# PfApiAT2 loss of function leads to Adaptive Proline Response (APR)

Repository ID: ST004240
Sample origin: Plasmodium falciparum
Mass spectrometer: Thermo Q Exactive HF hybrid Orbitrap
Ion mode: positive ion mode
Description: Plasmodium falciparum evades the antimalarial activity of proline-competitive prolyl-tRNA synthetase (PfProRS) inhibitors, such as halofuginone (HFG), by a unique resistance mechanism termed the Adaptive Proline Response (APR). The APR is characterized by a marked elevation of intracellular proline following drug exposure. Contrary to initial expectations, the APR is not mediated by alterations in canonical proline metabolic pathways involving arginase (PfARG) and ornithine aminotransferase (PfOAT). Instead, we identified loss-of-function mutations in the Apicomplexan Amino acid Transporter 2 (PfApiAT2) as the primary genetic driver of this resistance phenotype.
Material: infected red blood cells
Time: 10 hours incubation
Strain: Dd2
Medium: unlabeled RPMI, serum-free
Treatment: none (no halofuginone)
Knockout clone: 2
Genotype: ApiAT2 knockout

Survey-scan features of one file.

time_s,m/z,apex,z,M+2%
902,216.096,2.4e5,-,-
902,688.546,3.4e5,-,-
902,214.079,3.8e5,-,-
903,125.986,9.8e5,1,-
903,118.086,9.5e5,-,-
903,186.213,5.1e5,-,-
903,186.214,4.3e5,-,-
903,757.399,2.9e5,-,-
903,187.218,2.5e5,-,-
904,796.946,3.1e5,-,-
904,797.052,3.5e5,-,-
904,797.209,2.7e5,-,-
905,757.148,3.2e5,-,-
906,186.230,5.6e5,-,-
906,757.100,2.4e5,-,-
906,118.086,9.6e5,-,-
906,124.087,3.2e5,-,-
906,797.262,2.5e5,-,-
907,757.300,3.4e5,-,-
907,757.199,2.9e5,-,-
907,118.065,6.4e5,-,-
907,144.982,5.5e5,-,-
907,72.081,5.1e5,-,-
907,721.190,3.5e5,-,-
907,187.218,2.6e5,-,-
907,797.210,2.6e5,-,-
908,797.157,2.4e5,-,-
909,216.096,2.4e5,-,-
910,118.086,9.9e5,-,-
910,757.250,2.9e5,-,-
910,797.001,2.5e5,-,-
910,186.214,5.3e5,-,-
910,797.105,5.1e5,-,-
910,757.398,2.4e5,-,-
911,757.200,2.7e5,-,-
911,118.086,1.1e6,-,-
911,125.986,9.8e5,-,-
911,72.081,5.8e5,-,-
911,757.350,2.8e5,-,-
911,187.218,2.5e5,-,-
